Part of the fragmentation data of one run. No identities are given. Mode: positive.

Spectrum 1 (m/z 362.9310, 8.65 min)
m/z 90.9764;137 97.1039;128 104.0626;154 105.0699;128 113.0261;168 117.0560;179 118.0378;171 129.0715;208 131.0861;191 135.0864;168 135.1165;157 145.1008;307 149.0253;475 158.9622;999 159.0872;148 159.1117;171 181.0805;157 215.1749;140 226.9527;134 269.2283;157 275.2669;179 285.2562;128 291.1818;154 302.2164;131 305.2027;157 315.2311;140 361.2462;245 361.3072;171.

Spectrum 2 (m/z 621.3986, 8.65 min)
m/z 97.0666;479 138.0541;471 143.1083;363 158.9567;446 175.1549;380 177.0883;347 255.2105;553 261.1359;347 314.2178;462 335.1365;388 337.1799;355 345.2307;413 352.2887;999 353.2452;520 354.2526;884 355.1597;380 361.2807;471 417.2682;372 419.1996;396 451.2219;520 453.3253;363 485.3606;388 497.3066;347 563.3269;355 565.3457;405 587.1877;413 619.3894;347 619.4731;817.

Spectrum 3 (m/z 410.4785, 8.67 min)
m/z 97.0996;453 129.9952;825 139.0305;569 140.9637;685 148.1149;569 149.1315;592 167.0355;430 173.0876;767 177.1540;615 181.0425;581 186.2143;430 187.2267;546 189.0146;488 189.0912;848 211.0574;743 214.2469;999 217.0966;604 223.2031;615 242.0774;615 243.1313;511 245.1495;523 250.1417;488 270.3094;615 286.7793;720 292.9666;627 294.2044;592 315.1878;615 345.2334;523.

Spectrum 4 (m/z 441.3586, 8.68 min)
m/z 107.0803;43 119.0059;89 142.0765;102 142.0931;139 155.1106;127 157.0799;114 168.9366;150 171.0540;107 172.9463;175 174.0788;139 184.1297;116 189.1706;98 192.1798;107 233.1169;125 248.8842;61 249.1449;102 301.2268;120 315.2267;91 316.2734;129 330.3362;102 371.1589;111 375.2343;95 422.4133;152 434.2820;79 439.3148;75 441.3524;999.

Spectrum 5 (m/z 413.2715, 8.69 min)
m/z 107.0783;124 123.0408;220 138.0233;144 139.0343;999 149.1363;201 150.1259;175 153.0477;191 158.1868;172 159.1093;188 162.9353;131 167.1410;134 181.0489;326 182.0427;198 189.0146;172 191.1428;185 231.0885;166 269.1948;147 327.2255;188 345.2334;160 367.1973;188 371.2624;156 378.2938;137 383.2141;144 409.7336;239 410.2937;137 410.4741;504 411.3264;207 411.4761;868.

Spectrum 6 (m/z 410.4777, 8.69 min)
m/z 117.0707;240 119.0928;370 121.1014;202 123.0386;178 139.0363;999 153.0539;576 158.2044;350 161.1341;221 165.0634;259 179.0663;197 181.0416;538 184.9813;235 186.2324;283 189.1240;259 197.1417;346 203.1046;178 215.0692;355 223.1466;255 242.2818;226 243.1437;163 279.1365;259 320.1823;216 327.2183;245 341.2453;216 341.2843;154 362.2297;192 384.2278;264 394.3112;192.

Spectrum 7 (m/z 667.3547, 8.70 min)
m/z 124.1138;172 139.0375;196 158.9612;172 226.9463;759 280.1149;158 288.9201;172 291.2012;216 333.2399;161 345.1659;601 345.2014;247 346.1645;244 347.2442;161 401.2676;189 402.2802;209 457.2692;185 463.2124;189 464.2153;203 488.2572;189 513.1675;148 513.3162;151 522.5059;151 595.3839;168 597.2938;148 597.3957;182 664.9367;302 665.4146;144 665.5627;158 667.3495;999.

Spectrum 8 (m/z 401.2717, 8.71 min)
m/z 105.0659;130 123.0413;225 124.0432;97 128.9540;73 138.9746;80 139.0343;608 140.0371;80 153.0520;228 157.0505;99 163.1137;75 181.0450;197 187.1456;88 200.9554;106 271.1978;108 275.1913;73 283.2624;75 289.1714;86 299.2001;73 300.2303;77 347.3307;46 367.3396;64 383.3284;117 385.2323;88 393.1988;86 395.4119;57 399.3197;119 399.3555;104 401.2659;999.

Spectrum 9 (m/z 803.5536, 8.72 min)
m/z 139.0363;102 153.0513;38 200.9497;44 401.2715;31 413.2667;999 414.2697;180 415.2722;82.

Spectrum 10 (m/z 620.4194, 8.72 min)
m/z 139.0427;149 159.9570;140 175.0312;109 209.1254;102 226.9504;149 259.1682;104 306.2154;95 349.2733;114 379.3022;118 382.7247;109 401.2671;123 439.8338;118 457.2304;208 460.0497;95 462.3278;135 485.9221;114 487.2435;97 495.3160;154 537.1546;144 538.1949;95 540.1692;102 546.7574;125 550.2719;95 617.3885;121 617.4490;118 618.1089;142 618.5506;97 620.4189;999.

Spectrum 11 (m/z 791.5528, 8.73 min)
m/z 226.9504;45 401.2674;999 402.2690;223 403.2741;67 413.2672;116 414.2751;56.

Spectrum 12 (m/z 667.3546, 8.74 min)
m/z 127.0358;41 158.9620;55 176.1549;48 183.9982;59 200.9487;42 226.9512;83 238.9488;40 297.2244;38 337.1329;44 345.1684;999 346.1699;89 347.1675;49 359.2603;41 369.3034;53 401.2660;175 405.9133;47 426.8055;44 439.3108;40 453.2711;43 534.3315;38 586.0945;50 598.4327;42 598.9175;49 599.4043;40 608.3201;55 633.2411;43 665.6117;42 667.3499;519.

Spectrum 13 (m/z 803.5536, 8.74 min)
m/z 139.0358;182 153.0570;189 200.9528;285 201.9500;167 226.9481;340 229.0851;365 243.9428;285 353.2388;173 354.2494;189 385.2315;186 392.3277;186 401.2729;201 413.2698;999 414.2672;250 417.2392;247 429.2344;167 462.8781;173 489.2231;220 495.5116;164 520.3633;164 540.8825;186 567.8811;210 608.8848;182 676.9091;216 746.4015;192 763.1597;173 799.5510;170 801.5325;161.

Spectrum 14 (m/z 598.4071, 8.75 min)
m/z 121.0996;61 133.0999;52 137.0527;60 156.1066;62 175.1470;67 185.1389;55 200.9438;54 226.9479;63 237.1584;56 280.2057;67 282.1847;56 294.1506;64 309.2246;61 329.2239;59 347.2304;55 393.2196;59 395.9066;57 401.2762;55 402.2691;58 435.2169;55 441.2748;57 463.2250;57 568.7388;86 579.4393;60 581.4165;64 595.4609;82 596.3241;59 598.4006;999.

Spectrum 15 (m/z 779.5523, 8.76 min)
m/z 139.0399;103 151.1339;82 154.0619;76 184.0735;126 226.9487;139 242.9396;74 277.1855;85 341.2559;68 353.2469;209 361.1141;74 363.2579;77 370.2662;73 372.9066;70 374.2565;92 374.9154;68 378.9145;88 379.2516;67 397.3335;71 401.2655;999 402.2683;388 403.2755;124 408.2415;94 413.2884;92 430.9179;70 436.3304;67 440.3555;112 497.3242;83 779.5430;117.

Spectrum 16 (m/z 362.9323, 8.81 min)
m/z 111.1109;124 131.0846;130 132.0914;229 142.1241;143 147.1165;156 150.0226;185 158.9648;999 159.9617;178 165.1302;169 188.1130;165 195.1018;153 226.9483;426 230.1942;124 243.2124;204 256.2636;140 275.2635;153 279.1237;191 303.2729;185 319.2647;204 321.2414;204 325.2489;207 331.2634;140 341.2371;99 345.2857;200 348.2692;232 361.2405;188 361.2915;108 361.3596;89.

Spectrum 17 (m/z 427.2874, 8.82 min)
m/z 107.0843;550 127.0328;767 135.1159;651 158.9599;738 165.0939;593 173.0927;724 173.1293;912 189.0226;796 191.1078;593 192.1023;854 201.8752;623 205.1887;811 211.1468;695 215.1477;680 229.0265;536 235.0380;926 239.0981;507 245.1087;507 267.1803;623 281.1882;536 342.2420;680 385.1602;550 392.2859;579 409.3303;623 424.4830;999 425.2050;738 425.3528;666 425.4800;521.

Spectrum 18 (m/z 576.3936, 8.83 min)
m/z 136.0661;602 150.1318;493 197.9863;554 203.1043;457 226.9500;999 231.1336;506 269.1161;469 274.1510;469 282.2872;614 284.2971;710 284.9081;481 294.2587;457 297.2089;686 339.2170;650 341.1965;565 363.2868;493 373.2377;530 374.0704;638 439.1434;541 439.2852;517 441.2855;517 464.0518;469 477.4244;506 510.1821;818 519.4164;530 562.5500;517 574.4796;469 574.8040;614.

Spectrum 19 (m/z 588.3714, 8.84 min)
m/z 96.0942;148 107.0864;132 109.1037;160 156.0463;132 158.9686;217 177.1537;125 200.9486;113 213.1614;120 214.1593;153 218.9241;118 226.9341;132 243.9447;146 255.1744;125 263.1842;116 265.1704;157 337.1857;146 351.2692;234 373.2241;146 427.2882;150 461.4573;113 497.0604;134 521.3478;127 554.3715;999 554.8745;603 555.3701;194 555.8598;183 569.4106;118 585.2427;127.

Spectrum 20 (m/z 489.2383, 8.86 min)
m/z 113.0185;292 114.0276;85 151.0721;91 153.0438;91 167.0654;157 179.1022;78 181.0824;77 195.0993;75 209.1117;999 210.1181;99 211.1265;102 224.1353;963 225.1366;217 227.1262;139 242.1440;126 255.0990;332 264.9762;75 268.1603;99 288.0804;203 289.0901;219 298.9096;103 307.1429;140 338.0853;80 377.1024;262 379.0975;97 423.2292;78 425.3486;82 489.2367;97.

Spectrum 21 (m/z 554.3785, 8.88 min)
m/z 158.1093;171 159.0742;130 163.1513;177 173.0788;375 183.1103;133 189.1651;195 200.9491;171 203.1812;244 205.1633;141 206.1622;133 216.9148;177 225.1221;166 240.1953;174 244.2000;130 318.1983;155 348.2390;174 355.2299;139 393.3106;250 401.2639;239 405.2702;139 445.3592;177 459.3582;342 460.3580;380 489.2296;195 510.8394;160 552.4225;307 552.5762;149 554.3729;999.

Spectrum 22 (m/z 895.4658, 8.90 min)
m/z 158.9586;50 200.9477;57 226.9502;136 228.9753;55 242.9263;53 295.9443;68 301.0780;79 308.2443;56 336.9191;50 347.1049;65 362.9245;96 394.8722;54 401.0180;55 422.8692;102 459.2205;999 459.2797;97 460.2222;114 460.3893;65 461.2180;115 461.2737;54 472.9084;64 474.9274;52 488.8486;51 566.8682;73 608.8666;62 691.4026;62 694.3730;53 836.4224;51.

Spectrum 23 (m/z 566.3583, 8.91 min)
m/z 147.1089;127 157.1047;93 181.1227;113 204.0983;129 223.1286;109 224.1614;127 226.9478;999 227.9526;93 257.0409;120 294.9371;190 345.1850;147 362.9267;290 363.9093;116 402.2704;120 428.1445;100 429.3025;165 433.3117;100 451.2539;118 496.3291;100 510.3461;100 519.5436;95 532.3597;750 532.8508;322 533.3816;138 533.5911;97 563.5136;106 564.2745;129 564.5269;215.

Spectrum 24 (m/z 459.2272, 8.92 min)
m/z 107.9634;73 112.0137;166 113.0185;124 137.0614;81 151.1102;92 153.0501;78 162.8360;84 168.0743;171 195.0931;117 202.9433;78 209.1129;999 210.1176;235 211.1222;138 224.1340;441 225.0880;149 226.1352;84 229.1289;81 235.9695;109 238.1359;75 245.1242;95 256.1227;76 259.0782;182 267.1282;84 312.1208;75 347.0966;398 348.0961;100 419.2181;89 459.2206;136.

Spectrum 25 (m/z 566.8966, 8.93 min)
m/z 158.9616;184 165.0862;75 221.0997;82 226.9504;999 227.9525;89 239.1750;89 251.1333;98 283.1941;74 294.9370;130 295.9367;82 325.2121;90 345.2736;112 361.8884;79 362.0247;112 362.9259;571 363.2564;77 367.3341;72 370.2541;87 374.7944;112 382.9059;75 429.2853;82 464.2961;80 501.1776;80 517.5131;103 531.4002;85 532.3630;108 532.8555;103 533.3840;74.

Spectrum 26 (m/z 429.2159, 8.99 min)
m/z 119.0844;173 129.0714;125 151.1069;120 158.9635;415 161.0966;204 175.1048;154 180.1710;132 183.1134;118 191.1030;118 195.1104;122 204.9597;528 205.9656;115 217.0795;115 226.9490;233 288.1805;139 308.2943;159 317.0853;999 317.1305;142 318.0879;269 319.0862;322 319.1548;137 320.0941;120 341.2300;118 369.3523;130 372.2956;139 427.1788;135 427.3041;120 429.2104;516.

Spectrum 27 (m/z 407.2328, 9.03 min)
m/z 106.9644;85 107.0827;33 108.9771;178 109.9874;53 123.1118;44 136.9712;999 137.0598;44 137.9760;111 138.9670;169 154.9897;39 163.0324;38 164.9683;307 165.9755;32 175.1227;31 176.9321;31 182.9778;51 184.9738;75 207.9585;33 224.8720;39 245.2282;49 342.2384;39 405.2794;31.

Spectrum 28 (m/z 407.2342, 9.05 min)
m/z 106.9625;182 108.9589;118 108.9807;276 113.0178;101 135.1121;86 136.9711;999 136.9947;109 137.9735;86 138.8575;36 138.9679;116 147.1169;128 164.9662;231 166.9617;81 166.9797;105 182.9738;122 186.0149;77 217.2002;107 227.1072;51 237.1599;90 240.1007;96 271.2014;81 295.1487;86 341.2343;60 363.2016;120 366.1813;83 371.3254;73.

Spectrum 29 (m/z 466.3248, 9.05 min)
m/z 107.9661;111 135.0519;119 158.9845;199 219.0490;90 263.1212;160 265.9665;121 278.2241;152 294.1613;119 301.1591;103 319.2620;85 329.2425;408 331.2788;103 372.3079;126 395.3113;237 396.3165;336 397.2231;90 397.3322;106 397.8381;88 399.7856;114 425.1910;95 425.3429;93 427.2609;129 429.2161;462 432.8750;155 463.3216;103 464.2216;93 464.3321;116 466.3196;999.

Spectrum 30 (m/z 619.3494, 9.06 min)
m/z 129.0737;64 137.0410;68 140.1030;56 154.0866;57 155.0838;59 157.1128;56 158.9592;55 159.9644;60 171.1143;56 183.1162;55 200.9605;57 248.9383;55 249.1613;62 284.3183;57 293.1461;217 327.1969;128 329.2383;75 349.1757;362 350.1788;95 371.8350;54 464.3709;57 481.2694;58 529.3490;56 573.3900;62 587.8580;60 589.2969;62 617.4575;59 619.3406;999.

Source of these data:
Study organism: Scleractinia
MS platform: maXis
Preparation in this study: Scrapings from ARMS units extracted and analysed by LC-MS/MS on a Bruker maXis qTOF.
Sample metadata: setting: coral reef with pH gradient, Papua New Guinea; material: ARMS unit scrapings; method: maXis qTOF LC-MS
Project: Papua New Guinea pH gradient ARMS
